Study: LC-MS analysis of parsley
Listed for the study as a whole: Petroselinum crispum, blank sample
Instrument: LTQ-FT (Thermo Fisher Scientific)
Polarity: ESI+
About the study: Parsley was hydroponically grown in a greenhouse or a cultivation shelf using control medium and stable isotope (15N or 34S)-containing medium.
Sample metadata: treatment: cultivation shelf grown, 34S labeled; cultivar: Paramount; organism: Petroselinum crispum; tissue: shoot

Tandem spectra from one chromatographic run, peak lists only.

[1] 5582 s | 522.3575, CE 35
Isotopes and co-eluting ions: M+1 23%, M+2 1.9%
184.044:30 504.496:100

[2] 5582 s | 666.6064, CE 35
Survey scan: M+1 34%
200.084:53 217.842:35 312.289:40 375.449:29 453.276:27 464.300:22 478.062:37 480.378:53 494.444:100 521.716:63 522.715:58 534.943:29 553.337:37 557.345:50 564.700:29 594.008:50 599.405:32 608.436:21 609.772:27 610.600:93 617.069:24 620.270:66 622.421:42 623.497:29 642.884:45 647.839:50 648.559:83 649.604:93

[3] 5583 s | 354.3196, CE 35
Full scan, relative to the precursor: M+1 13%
111.053:1 129.125:2 295.298:6 313.269:100 331.080:48 336.258:12 337.263:3

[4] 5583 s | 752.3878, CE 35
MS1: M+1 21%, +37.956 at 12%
266.279:1 572.418:19 589.160:3 590.369:100 707.669:1 734.454:3

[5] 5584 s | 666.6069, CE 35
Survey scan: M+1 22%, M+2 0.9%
201.112:9 239.084:12 311.317:10 329.761:6 337.344:8 399.254:9 413.438:16 423.270:10 493.206:17 494.331:48 495.425:8 497.227:9 532.128:13 567.609:6 570.139:8 576.548:7 593.525:7 597.712:6 599.507:16 610.210:7 615.382:13 617.417:15 630.985:17 648.351:100 649.018:8

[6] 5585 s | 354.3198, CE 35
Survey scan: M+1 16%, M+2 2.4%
129.028:2 256.213:1 270.174:1 295.208:6 313.322:100 326.331:4 331.121:58 336.277:7

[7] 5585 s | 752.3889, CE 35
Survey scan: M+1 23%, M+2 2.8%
307.318:1 571.897:4 572.605:18 587.866:1 589.901:29 590.539:100 663.792:1 728.712:1 733.517:6 734.373:2

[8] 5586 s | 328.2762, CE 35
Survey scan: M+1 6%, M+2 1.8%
94.896:2 96.912:1 98.081:2 110.983:5 122.960:2 128.888:5 129.899:1 131.025:1 137.122:1 141.075:1 143.020:1 144.097:1 155.033:2 156.040:1 157.060:2 172.118:2 199.022:1 213.179:5 214.176:5 227.105:7 228.130:4 240.166:1 250.313:5 252.087:2 267.190:1 268.300:2 281.173:1 282.166:6 286.100:1 292.279:4 300.318:1 309.238:28 310.215:100

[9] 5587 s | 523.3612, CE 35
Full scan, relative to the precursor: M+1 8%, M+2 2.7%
184.072:43 185.077:7 219.247:1 237.176:1 253.263:2 313.186:1 355.381:1 421.243:1 434.046:1 447.106:1 449.343:2 457.799:2 480.386:1 496.373:2 504.431:41 505.489:100 506.342:1 514.690:2

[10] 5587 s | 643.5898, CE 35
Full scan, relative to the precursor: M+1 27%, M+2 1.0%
233.136:11 279.181:4 327.324:6 374.269:6 447.099:7 459.230:6 487.424:8 529.326:9 552.435:15 556.282:5 558.114:7 559.491:17 575.302:6 581.228:6 589.837:4 598.201:41 608.250:9 609.404:20 626.386:100 627.476:35

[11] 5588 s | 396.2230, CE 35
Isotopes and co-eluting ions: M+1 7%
153.125:1 201.186:1 241.302:1 255.156:1 280.199:26 283.233:2 298.106:100 378.353:5

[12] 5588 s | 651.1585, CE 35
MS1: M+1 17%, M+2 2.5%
271.089:100 272.160:45 403.238:4 433.090:4 434.348:2 475.155:1 476.123:5 519.121:53 520.235:49 565.262:5 566.177:5 605.793:2 608.142:4 633.533:5 634.329:4

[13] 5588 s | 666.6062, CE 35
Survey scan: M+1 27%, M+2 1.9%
239.230:12 271.125:13 287.290:54 295.245:16 319.216:9 329.372:14 346.209:7 397.265:14 401.032:11 403.374:10 409.385:7 435.427:28 447.264:10 456.174:9 457.402:19 465.240:11 474.442:8 494.368:11 495.309:25 497.444:17 504.457:17 509.344:12 519.770:7 535.345:36 542.022:18 544.602:10 556.988:24 569.201:24 595.458:12 600.925:13 607.279:24 608.099:15 623.824:10 631.324:14 649.157:100 649.816:67

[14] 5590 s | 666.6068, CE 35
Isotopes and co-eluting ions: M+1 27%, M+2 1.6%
221.191:4 243.017:8 287.169:13 301.732:5 323.186:7 357.293:7 389.223:4 399.263:8 407.156:7 414.420:4 471.497:9 494.534:5 495.341:29 496.212:6 509.161:5 513.718:5 519.408:7 535.365:12 542.599:6 553.070:6 566.452:6 570.247:4 585.466:9 588.909:5 591.144:6 595.627:6 600.480:7 612.802:5 621.339:10 626.477:6 632.143:18 646.244:6 649.482:100 650.213:10 650.870:18 657.855:5

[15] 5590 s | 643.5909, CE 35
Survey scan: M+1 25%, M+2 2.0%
349.233:28 357.081:20 387.440:16 415.468:24 426.784:36 447.092:69 460.299:24 473.486:34 522.039:14 544.614:22 551.990:72 576.690:20 585.508:20 598.193:71 598.817:40 600.205:20 602.906:43 608.238:34 609.372:100 612.270:62 626.165:74 626.934:28 627.559:33

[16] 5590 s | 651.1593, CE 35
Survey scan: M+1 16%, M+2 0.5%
271.111:100 272.141:36 313.175:2 345.210:1 379.205:1 403.341:1 404.379:2 433.089:3 434.120:2 475.265:3 476.239:3 501.288:1 519.164:52 520.237:39 565.107:6 566.213:3 607.139:2 608.280:1 615.562:1 633.519:11 634.362:2

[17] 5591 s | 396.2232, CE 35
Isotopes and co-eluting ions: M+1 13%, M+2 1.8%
189.019:1 280.204:33 298.078:100 346.716:1 377.405:4 378.335:5

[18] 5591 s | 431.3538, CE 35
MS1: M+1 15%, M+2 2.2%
139.001:3 149.048:5 150.975:5 165.089:5 167.075:100 175.106:3 177.112:3 179.146:2 181.191:4 188.160:2 188.984:6 191.164:4 193.249:3 198.949:3 203.060:6 207.067:19 209.101:3 217.110:5 221.098:13 231.241:2 235.180:2 245.208:2 249.125:2 263.154:10 281.265:2 291.299:6 305.278:4 339.330:3 340.965:2 342.246:2 343.165:3 389.237:2 390.315:3 395.305:7 403.359:17 413.293:47

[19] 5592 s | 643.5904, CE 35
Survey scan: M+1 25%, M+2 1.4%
198.919:23 213.829:16 271.880:20 315.293:10 345.245:14 395.373:19 406.323:10 438.223:17 452.023:19 487.062:22 522.593:14 540.212:20 542.580:17 546.806:18 570.685:17 576.436:35 584.462:40 594.893:32 598.261:17 601.963:12 603.260:25 608.574:18 620.704:33 626.250:100 627.080:63

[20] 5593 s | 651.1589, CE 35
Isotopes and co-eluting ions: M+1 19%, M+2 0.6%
271.087:100 272.048:34 403.234:1 404.233:2 433.114:2 434.096:1 475.230:1 476.106:1 519.155:49 520.239:36 565.184:3 566.158:3 615.433:1 633.581:7 634.430:2 635.331:1

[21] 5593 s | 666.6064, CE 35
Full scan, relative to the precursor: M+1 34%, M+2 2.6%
207.250:5 241.028:10 327.403:6 345.281:9 358.209:7 383.303:8 409.178:6 417.141:4 419.104:5 429.786:10 455.061:5 481.387:9 493.512:7 495.486:7 527.439:11 534.871:11 535.485:13 537.637:21 543.402:5 565.640:8 569.670:7 597.655:7 599.052:7 605.090:7 607.310:8 608.019:8 616.267:11 621.407:7 626.041:9 631.455:12 633.247:10 644.339:10 649.475:100 650.141:19 651.224:10 658.398:10

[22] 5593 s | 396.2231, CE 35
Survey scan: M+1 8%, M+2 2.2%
133.144:1 146.980:4 213.084:2 243.140:1 256.206:1 279.026:1 280.226:30 298.111:100 311.297:5 325.351:1 349.247:1 350.303:3 353.247:1 360.418:1 377.315:3 378.318:2

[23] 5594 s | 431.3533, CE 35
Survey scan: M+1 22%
138.972:3 151.076:7 158.980:2 165.064:14 167.080:100 169.149:2 178.972:2 181.089:4 189.159:3 191.208:3 193.155:11 203.248:5 205.227:4 207.012:33 210.986:2 217.102:9 221.237:7 231.224:6 235.279:2 245.194:2 261.009:2 273.117:3 277.240:3 291.271:4 293.031:2 305.336:5 311.261:2 339.206:2 355.138:3 375.225:3 381.839:2 389.423:2 390.288:2 395.703:5 403.440:16 412.887:19

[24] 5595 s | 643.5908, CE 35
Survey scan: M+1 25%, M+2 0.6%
225.041:10 295.333:8 317.090:22 351.292:15 355.252:11 383.261:11 391.310:7 452.021:8 493.534:13 495.368:13 506.477:10 510.704:20 522.716:6 545.005:7 551.478:8 553.245:7 556.150:9 559.618:11 562.590:19 576.677:22 585.289:7 587.020:9 607.870:23 610.698:10 611.506:8 615.781:12 625.496:100 626.447:9

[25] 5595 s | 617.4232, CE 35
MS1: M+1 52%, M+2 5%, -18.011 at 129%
176.168:2 194.858:3 209.112:3 221.062:14 250.897:3 256.909:3 277.280:3 285.108:6 290.835:3 307.154:4 314.277:3 333.970:4 335.277:5 349.392:5 380.401:3 419.282:4 420.891:4 429.231:3 431.349:19 432.285:4 461.967:7 505.371:9 525.332:26 527.749:5 533.544:4 538.610:3 542.449:3 543.352:6 560.580:3 570.491:3 571.239:12 576.138:9 581.158:15 591.432:7 598.862:9 599.478:100

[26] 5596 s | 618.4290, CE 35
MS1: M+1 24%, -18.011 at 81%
202.804:9 209.197:6 213.120:6 221.053:9 225.168:11 227.194:5 244.969:6 255.303:10 268.324:6 271.119:6 286.132:16 287.188:7 307.234:6 325.368:14 359.795:10 361.420:8 365.365:8 414.167:5 463.567:8 476.273:8 490.653:20 491.477:6 499.159:12 515.517:11 524.448:9 530.018:14 534.450:9 537.231:5 564.665:6 567.809:7 569.410:9 572.110:9 582.480:69 599.758:52 600.464:85 601.422:100

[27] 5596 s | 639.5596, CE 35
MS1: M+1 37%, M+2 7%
186.961:2 188.925:2 241.004:2 307.283:3 317.055:2 327.269:3 330.296:3 331.181:4 369.223:16 371.300:18 373.314:6 387.383:6 389.385:43 391.427:3 393.418:6 403.849:3 406.828:26 415.499:3 497.661:3 529.537:3 541.522:4 561.510:4 563.134:9 579.475:9 580.640:4 593.495:8 594.560:5 596.097:3 603.275:10 611.778:3 615.710:3 621.504:100 623.012:9

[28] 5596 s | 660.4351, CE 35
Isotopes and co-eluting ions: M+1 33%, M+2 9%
229.141:3 309.287:6 334.778:3 375.300:4 392.425:3 421.478:4 437.394:4 452.130:3 455.508:3 463.429:100 469.461:4 481.275:5 486.652:7 519.478:6 546.509:5 553.226:5 560.112:4 567.430:6 584.164:8 599.362:4 599.991:6 601.043:7 607.417:83 623.659:3 624.521:6 625.697:10 632.531:3 641.630:15 642.341:9 643.265:9

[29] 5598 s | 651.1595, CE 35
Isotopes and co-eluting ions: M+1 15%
271.075:100 313.254:2 403.244:2 433.197:5 475.251:3 501.275:1 519.206:60 565.188:6 632.669:3 633.581:2

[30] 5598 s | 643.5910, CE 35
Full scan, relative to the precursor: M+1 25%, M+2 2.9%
225.010:8 310.381:11 320.044:16 325.319:14 373.271:26 397.452:8 420.903:13 430.007:10 435.429:17 452.473:15 472.014:13 477.106:10 483.719:16 488.030:14 523.882:10 531.678:27 545.484:14 557.663:22 559.305:13 559.956:13 585.476:13 594.335:22 599.268:10 602.357:35 605.148:10 607.695:41 612.207:22 625.337:100 626.031:25 626.688:21

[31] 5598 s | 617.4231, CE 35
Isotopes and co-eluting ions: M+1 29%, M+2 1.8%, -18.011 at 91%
207.094:3 220.952:10 296.318:3 307.237:4 313.272:4 315.223:4 327.333:3 331.058:2 339.237:2 347.262:3 355.377:4 377.422:6 385.238:5 387.353:3 391.313:6 397.357:3 431.496:11 433.442:5 444.465:2 459.860:4 479.303:3 483.433:6 499.383:3 505.495:3 508.182:3 515.420:4 523.237:3 525.412:6 533.540:2 541.571:4 559.790:2 563.603:4 571.131:8 581.519:18 598.796:24 599.547:100

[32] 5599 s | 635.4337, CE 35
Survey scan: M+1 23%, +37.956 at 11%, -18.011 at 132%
266.253:8 271.312:6 275.218:8 282.879:11 307.097:8 352.140:6 363.345:9 365.324:5 392.446:12 393.709:9 415.443:6 433.420:6 456.348:8 485.129:8 494.390:9 500.153:5 514.471:5 519.533:9 531.305:6 540.914:13 547.506:10 576.871:9 594.193:12 599.514:43 600.459:15 617.346:100 618.076:9

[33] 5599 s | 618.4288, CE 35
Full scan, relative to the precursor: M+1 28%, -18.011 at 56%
200.172:8 221.059:6 241.182:8 247.161:5 265.216:11 277.282:10 285.182:6 298.328:6 307.218:6 312.826:8 315.309:5 369.000:7 383.323:7 392.369:5 394.729:6 414.197:14 432.434:15 490.375:6 498.360:8 500.512:7 501.489:7 520.589:10 525.591:8 542.433:6 559.584:9 564.464:10 567.488:12 569.049:9 572.180:11 582.439:41 583.594:9 586.180:6 594.678:7 599.557:30 600.373:100 601.356:80

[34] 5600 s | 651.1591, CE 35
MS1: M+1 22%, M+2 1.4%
271.082:100 403.223:2 433.115:4 475.189:4 501.488:1 519.155:66 565.154:6 632.610:3 633.493:1

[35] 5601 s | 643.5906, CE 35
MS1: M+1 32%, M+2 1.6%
190.981:9 228.946:8 300.270:18 313.235:16 381.246:9 471.270:11 481.480:13 483.057:9 509.453:10 515.336:10 531.542:11 543.545:15 552.815:12 571.152:12 572.716:10 581.312:13 585.512:12 607.581:24 611.375:29 625.486:100 626.187:25

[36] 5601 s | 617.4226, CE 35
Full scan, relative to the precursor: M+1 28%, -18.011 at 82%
181.114:2 193.038:2 197.066:2 199.161:2 209.259:2 221.163:4 235.229:7 261.248:3 273.138:4 299.328:4 301.327:3 307.026:2 329.252:3 335.918:2 377.298:10 387.438:2 391.185:2 413.430:2 427.205:2 431.378:21 449.695:2 457.520:3 465.462:2 473.154:2 483.308:3 487.370:2 497.540:6 499.383:4 525.387:7 547.504:2 558.988:2 563.647:2 571.283:2 581.459:14 598.541:7 599.519:100

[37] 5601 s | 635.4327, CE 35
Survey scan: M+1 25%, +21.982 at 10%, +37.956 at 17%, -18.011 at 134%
249.000:10 339.102:10 375.351:15 383.328:12 384.744:7 386.406:8 387.326:6 425.367:14 447.398:10 453.033:5 469.253:7 480.988:7 535.334:17 537.057:12 537.672:8 543.319:7 546.588:10 547.471:16 550.580:7 551.517:8 555.138:5 559.298:11 589.843:10 599.387:41 607.538:5 617.338:100 618.455:14

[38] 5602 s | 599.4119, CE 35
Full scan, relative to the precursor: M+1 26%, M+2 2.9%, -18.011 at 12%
197.236:4 199.158:3 202.919:3 207.078:7 211.093:3 215.186:5 221.084:20 223.234:4 235.245:6 237.273:3 285.202:4 287.305:12 318.329:3 331.127:3 351.318:4 363.372:6 377.326:10 383.450:3 387.343:4 389.322:4 391.247:7 395.337:3 401.302:3 419.323:13 443.500:6 487.268:4 499.476:3 507.426:60 525.599:5 527.508:3 552.576:3 563.556:7 570.815:3 580.401:2 581.514:100 582.434:3

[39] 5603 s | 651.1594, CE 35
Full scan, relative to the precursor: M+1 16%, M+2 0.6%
271.077:100 433.141:4 475.134:3 519.199:69 565.115:6 632.589:1 633.344:2

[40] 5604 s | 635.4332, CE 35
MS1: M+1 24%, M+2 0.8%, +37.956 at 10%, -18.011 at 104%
261.011:14 308.805:11 339.247:11 341.327:9 349.194:11 379.233:15 382.330:11 395.471:33 418.296:14 421.301:8 462.271:13 479.553:10 487.323:8 493.518:13 499.554:12 507.024:7 535.596:34 537.312:10 547.593:10 549.722:11 552.959:9 571.530:11 573.345:16 591.039:12 591.787:16 599.417:9 605.935:10 616.003:19 616.912:71 617.549:100 618.595:11
